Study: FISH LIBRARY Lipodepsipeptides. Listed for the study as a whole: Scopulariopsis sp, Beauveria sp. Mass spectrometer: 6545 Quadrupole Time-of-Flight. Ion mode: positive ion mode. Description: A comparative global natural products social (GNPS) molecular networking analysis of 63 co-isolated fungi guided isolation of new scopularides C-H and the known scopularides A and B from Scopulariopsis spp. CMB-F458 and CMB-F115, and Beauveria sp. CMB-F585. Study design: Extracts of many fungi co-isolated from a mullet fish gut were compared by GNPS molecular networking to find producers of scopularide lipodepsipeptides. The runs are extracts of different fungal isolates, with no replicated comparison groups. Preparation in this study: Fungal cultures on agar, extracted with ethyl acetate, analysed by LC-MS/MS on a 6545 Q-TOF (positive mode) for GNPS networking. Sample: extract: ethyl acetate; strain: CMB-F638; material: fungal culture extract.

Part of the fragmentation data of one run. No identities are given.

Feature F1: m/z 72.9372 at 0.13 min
strong (>30%): 55.935 56.940

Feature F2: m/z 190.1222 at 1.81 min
strong (>30%): 68.046 77.036
medium (5-30%): 51.021 53.035 54.031 55.051 56.009 58.063 65.034 66.042 72.935 78.040 79.028 79.054 80.052 85.028 91.050 93.065 94.069 106.062 107.047 121.067 122.068 135.093 162.093
weak (<5%): 57.030

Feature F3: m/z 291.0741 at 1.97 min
strong (>30%): 115.052 146.100 203.114
medium (5-30%): 58.063 137.058 218.124

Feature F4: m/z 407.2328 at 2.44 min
strong (>30%): 70.066
medium (5-30%): 174.020 176.141 188.031 212.067 244.094 268.133 269.136 282.111 283.114 306.156 333.155 338.177 339.174 374.194 389.218 390.224 407.228
weak (<5%): 83.050 133.090 154.064 164.144 226.066 252.064 322.149 364.191 375.197 378.196

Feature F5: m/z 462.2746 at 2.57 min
strong (>30%): 265.132 308.138
medium (5-30%): 266.132 309.138 462.270
weak (<5%): 224.126 251.116 252.121 310.142

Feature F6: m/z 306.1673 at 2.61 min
strong (>30%): 96.079 104.104 109.011 223.122
medium (5-30%): 95.088 98.951 110.061 160.096

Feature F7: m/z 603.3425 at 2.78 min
strong (>30%): 84.081 130.087
medium (5-30%): 106.029 131.088 202.050
weak (<5%): 172.129 203.058

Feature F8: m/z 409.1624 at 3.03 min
strong (>30%): 120.075 136.071 290.100 305.795
medium (5-30%): 97.015 107.085 149.052 289.087

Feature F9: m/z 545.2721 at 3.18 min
strong (>30%): 517.279 545.276
medium (5-30%): 111.078 183.100 199.049 233.990 295.051 296.054 449.265 518.277
weak (<5%): 197.025 352.088 485.281

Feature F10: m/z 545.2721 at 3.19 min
strong (>30%): 158.053 545.269
medium (5-30%): 123.115 125.075 298.104 306.166 368.223 369.166 397.182 407.273 517.277
weak (<5%): 209.134 298.941 299.099

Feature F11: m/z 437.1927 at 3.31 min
strong (>30%): 87.040 116.049 437.195
medium (5-30%): 76.076 87.078 92.059 118.066 120.042 191.106 199.142 225.069 259.035 272.125 303.128 349.078
weak (<5%): 115.863 169.095 303.149

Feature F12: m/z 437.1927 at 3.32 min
strong (>30%): 59.048 109.099 117.068 120.089 163.039 175.085 437.198
medium (5-30%): 84.089 194.095 282.182 289.255 297.080 303.118 305.156

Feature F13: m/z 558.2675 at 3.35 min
strong (>30%): 295.048 295.063 558.263
medium (5-30%): 95.083 134.096 182.148 194.137 199.101 203.035 226.248 238.152 239.149 251.063 286.068 291.174 292.183 340.199 360.125 383.207 385.218 387.190 393.137 442.181 451.142 463.088 468.108 513.240 515.232

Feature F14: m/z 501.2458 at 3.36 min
strong (>30%): 85.027 94.064 131.089 142.064 177.178 180.103 206.092 215.120 283.109 290.169 304.115 364.293 416.183 474.265
medium (5-30%): 269.153 473.256

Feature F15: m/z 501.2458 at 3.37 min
strong (>30%): 85.993 94.063 146.097 149.054 174.096 189.089 202.049
medium (5-30%): 163.106 182.069 207.060 227.122 270.103 273.106 305.151 320.182 382.165 474.240 476.970

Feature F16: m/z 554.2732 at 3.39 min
strong (>30%): 554.273
medium (5-30%): 140.065 237.105 290.173 325.186 336.131 382.222 413.198 437.196 456.219 526.273 527.280 536.246
weak (<5%): 181.070 182.062 237.058 263.023 293.161 297.129 330.155 367.216 368.197 427.203 428.212 455.237 483.206 527.598 539.360

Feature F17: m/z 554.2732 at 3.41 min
strong (>30%): 554.273
medium (5-30%): 181.073 241.133 307.165 454.218 526.264
weak (<5%): 129.001 190.088 290.181 306.165 356.120 359.227 384.128 427.221 510.238 519.199 527.279 529.083 536.260

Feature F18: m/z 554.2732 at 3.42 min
strong (>30%): 290.175 554.274
medium (5-30%): 106.064 112.087 141.106 148.113 200.086 222.015 234.107 272.168 289.046 308.179 319.218 326.164 340.196 356.135 356.155 380.166 428.189 513.132 526.274 537.276 552.466
weak (<5%): 220.122 264.191 271.057 273.068 304.143

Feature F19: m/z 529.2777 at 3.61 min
strong (>30%): 501.276 529.275
medium (5-30%): 163.087 200.139 233.083 261.129 307.110 329.234 354.225 387.151 402.214 443.255 458.257 502.264 503.296
weak (<5%): 182.154 265.160 388.186 503.982

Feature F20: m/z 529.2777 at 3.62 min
strong (>30%): 73.026 529.278
medium (5-30%): 151.077 300.113 311.127 323.190 403.220 404.217 410.221 415.207 501.289 502.307
weak (<5%): 71.084 294.150

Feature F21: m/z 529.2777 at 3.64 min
strong (>30%): 529.272
medium (5-30%): 57.068 194.171 233.082 311.188 326.715 334.205 345.115 388.198 410.202 413.203 439.147 503.286
weak (<5%): 109.105 311.128 504.289

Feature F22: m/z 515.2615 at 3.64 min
strong (>30%): 64.982 140.077 191.076 201.914 225.086 233.078 243.101 243.165 266.077 272.125 309.155 331.134 387.211 415.202 487.263 515.254
medium (5-30%): 70.063 123.081 152.079 215.103 268.155 472.427 488.227 488.288 492.784

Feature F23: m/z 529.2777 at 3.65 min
strong (>30%): 195.114 529.282
medium (5-30%): 91.055 233.085 282.162 298.117 304.275 317.036 344.198 388.198 410.215 429.227 434.256
weak (<5%): 223.133 280.094 306.154 364.960 501.291

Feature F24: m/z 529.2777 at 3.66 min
strong (>30%): 96.080 501.275 529.278
medium (5-30%): 71.088 90.063 97.069 135.095 306.160 313.182 364.199 430.237 502.294 504.288
weak (<5%): 234.089 249.122 526.065

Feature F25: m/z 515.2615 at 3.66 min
strong (>30%): 58.073 487.262 515.264
medium (5-30%): 55.055 81.069 87.046 90.975 163.046 221.082 222.112 225.102 226.084 228.072 230.091 233.083 243.099 251.096 268.136 277.139 284.113 299.125 340.200 345.115 424.213 469.202 504.156
weak (<5%): 247.095 471.288

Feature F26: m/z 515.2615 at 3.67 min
strong (>30%): 96.079 97.102 199.082 233.086 243.096 251.084 388.198 488.280
medium (5-30%): 101.024 154.123 187.117 189.058 204.102 225.094 275.132 292.152 324.210 342.204 355.233 396.189

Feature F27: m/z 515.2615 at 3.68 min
strong (>30%): 55.015 112.957 140.067 196.132 199.115 211.119 222.106 233.081 328.114 340.217 367.207 487.273
medium (5-30%): 95.045 120.083 121.063 129.987 222.055 274.108 297.115 382.275 451.236

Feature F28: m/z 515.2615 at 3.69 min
strong (>30%): 161.097 233.088 515.265
medium (5-30%): 95.049 162.059 163.108 165.079 181.130 184.069 192.097 232.164 234.085 248.155 251.090 268.136 352.205 355.157 388.194 389.208 395.221 429.321 446.199 453.157 487.262 488.269
weak (<5%): 296.134 333.277 488.305

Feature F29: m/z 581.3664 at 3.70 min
strong (>30%): 246.108 289.188 290.190 332.192 581.368
medium (5-30%): 70.064 203.101 229.013 247.112 272.164 273.161 287.180 289.039 315.168 316.175 333.199 358.246 359.248 538.354
weak (<5%): 72.081 92.046 98.985 333.322 464.197

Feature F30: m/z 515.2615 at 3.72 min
strong (>30%): 233.080 515.260
medium (5-30%): 70.065 96.049 124.077 250.193 261.154 310.195 340.194 351.180 390.998 470.247 487.281 488.274 513.016
weak (<5%): 131.083 248.162 278.096 388.200 393.202

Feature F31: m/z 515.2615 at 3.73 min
strong (>30%): 70.065 71.065 96.042 233.087 487.258 488.260 515.260
medium (5-30%): 82.072 169.983 175.029 231.058 235.080 238.109 268.151 287.092 291.108 327.187 341.207 388.198 396.188 397.181 487.288

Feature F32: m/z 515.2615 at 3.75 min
strong (>30%): 62.982 165.075 206.148 220.143 224.158 233.080 251.087 340.194 489.277
medium (5-30%): 125.094 164.068 185.055 220.092 253.188 439.301 451.223 487.267 488.075 513.461
weak (<5%): 452.238

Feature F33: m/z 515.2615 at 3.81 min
strong (>30%): 103.054 123.077 169.095 515.259
medium (5-30%): 70.068 112.090 122.094 148.098 160.950 177.103 189.050 197.117 203.053 206.120 222.189 225.074 233.086 233.112 233.804 238.106 247.160 290.949 297.128 320.239 326.213 396.184 403.228 487.266

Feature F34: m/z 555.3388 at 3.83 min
strong (>30%): 486.279 487.284
medium (5-30%): 87.057 308.179 442.292 488.294
weak (<5%): 87.045

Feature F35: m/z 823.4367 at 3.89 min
strong (>30%): 823.428
medium (5-30%): 89.058 165.090 626.301
weak (<5%): 121.106 131.067 207.104 247.208 265.967 324.180 325.185 341.185 359.865 370.175 376.165 420.227 460.239 461.194 486.272 627.295 628.291 669.289 672.967 735.025 780.412 781.436 791.569 805.415

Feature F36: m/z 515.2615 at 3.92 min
strong (>30%): 515.263
medium (5-30%): 57.069 70.067 206.088 233.082 253.080 253.183 338.143 393.043 471.321 487.542 489.270
weak (<5%): 95.083 125.096 233.917 238.161 287.094 389.196 395.196 487.274

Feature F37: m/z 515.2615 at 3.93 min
strong (>30%): 91.050 137.121 487.282 515.257
medium (5-30%): 197.069 234.233 242.277 251.090 252.094 265.093 266.090 317.119 488.294
weak (<5%): 97.065 241.126

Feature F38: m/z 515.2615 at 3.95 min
strong (>30%): 89.059 233.085 515.263
medium (5-30%): 69.072 93.034 96.050 122.069 123.116 126.092 142.060 168.102 169.986 189.085 219.077 242.288 321.212 367.202 397.220 411.281 475.297
weak (<5%): 513.516

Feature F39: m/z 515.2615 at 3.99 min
strong (>30%): 233.079 234.084 515.257
medium (5-30%): 140.107 164.068 198.050 199.014 209.120 265.098 287.035 319.188 389.194 399.245 416.204 446.169 455.176 469.322 473.286 488.274
weak (<5%): 363.039

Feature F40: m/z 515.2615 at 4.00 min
strong (>30%): 252.092 341.200 388.193 456.140 515.259
medium (5-30%): 122.069 126.090 141.086 174.123 234.082 242.280 251.093 265.102 321.012 334.317 340.192 353.280 372.204 397.209 471.945 473.268 487.264 488.272 501.257

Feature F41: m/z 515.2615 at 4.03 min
strong (>30%): 265.092 515.257
medium (5-30%): 81.069 106.064 107.964 233.075 266.107 295.058 378.162 388.202 389.246 400.262 425.111 451.223

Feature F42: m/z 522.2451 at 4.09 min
strong (>30%): 255.063 272.163 273.073
medium (5-30%): 60.054 70.064 256.063 273.167 274.078 274.177 276.157 350.346 479.241
weak (<5%): 276.177 519.274

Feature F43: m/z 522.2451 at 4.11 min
strong (>30%): 255.064 272.163 273.071
medium (5-30%): 171.115 199.020 199.075 227.166 229.068 255.108 256.067 258.076 273.170 274.073 274.179 354.149
weak (<5%): 275.181 370.018

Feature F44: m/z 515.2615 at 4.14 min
strong (>30%): 89.059 487.261 515.260
medium (5-30%): 134.061 138.065 225.110 233.075 234.090 265.098 273.163 285.237 369.085 381.173 396.189 469.319 488.259 488.289 497.246 502.349
weak (<5%): 248.162 396.211 418.301

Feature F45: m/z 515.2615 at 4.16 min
strong (>30%): 57.069 515.257
medium (5-30%): 73.026 109.098 149.020 219.219 247.097 280.123 282.797 388.212 400.307 416.183 451.215 469.326 470.306 471.319 487.277 501.227
weak (<5%): 233.081 388.731 396.199

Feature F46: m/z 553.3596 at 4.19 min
strong (>30%): 304.186 553.358
medium (5-30%): 59.050 140.107 264.191 286.178 288.995 305.187 371.222
weak (<5%): 71.985 89.057 138.093 265.192 373.241

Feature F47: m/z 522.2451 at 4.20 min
strong (>30%): 255.063 272.159 273.073
medium (5-30%): 113.988 127.040 149.090 176.064 205.106 247.075 255.133 256.063 273.141 273.164 274.086 332.135 341.213 388.259 465.218 471.291
weak (<5%): 214.049 300.116

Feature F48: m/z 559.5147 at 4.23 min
strong (>30%): 559.517
medium (5-30%): 70.065 151.063 181.119 209.121 271.287 318.274 393.264 431.171 451.244
weak (<5%): 88.023 218.121 261.149 265.948 275.116 295.052 306.184 331.775 361.130 377.247 407.244 516.343 521.239

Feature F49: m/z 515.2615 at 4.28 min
strong (>30%): 79.052 269.104 396.208 471.332 515.264
medium (5-30%): 67.050 143.066 243.094 263.131 281.937 290.172 297.123 299.109 348.283 364.159 396.183 487.281 488.266

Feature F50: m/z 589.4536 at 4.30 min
strong (>30%): 315.204 589.457
medium (5-30%): 70.066 135.087 145.098 153.101 203.104 290.171 316.209 333.216 356.288 409.336 541.429
weak (<5%): 71.089 86.986 275.252 277.238 334.235 335.206 340.284 341.285 346.214 347.136 349.181 368.271 410.337 436.335 571.484

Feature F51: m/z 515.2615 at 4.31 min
strong (>30%): 70.064 515.265
medium (5-30%): 130.063 142.060 183.123 186.889 193.085 223.010 320.252 340.194 379.237 396.212 405.349 487.284 488.282
weak (<5%): 453.135
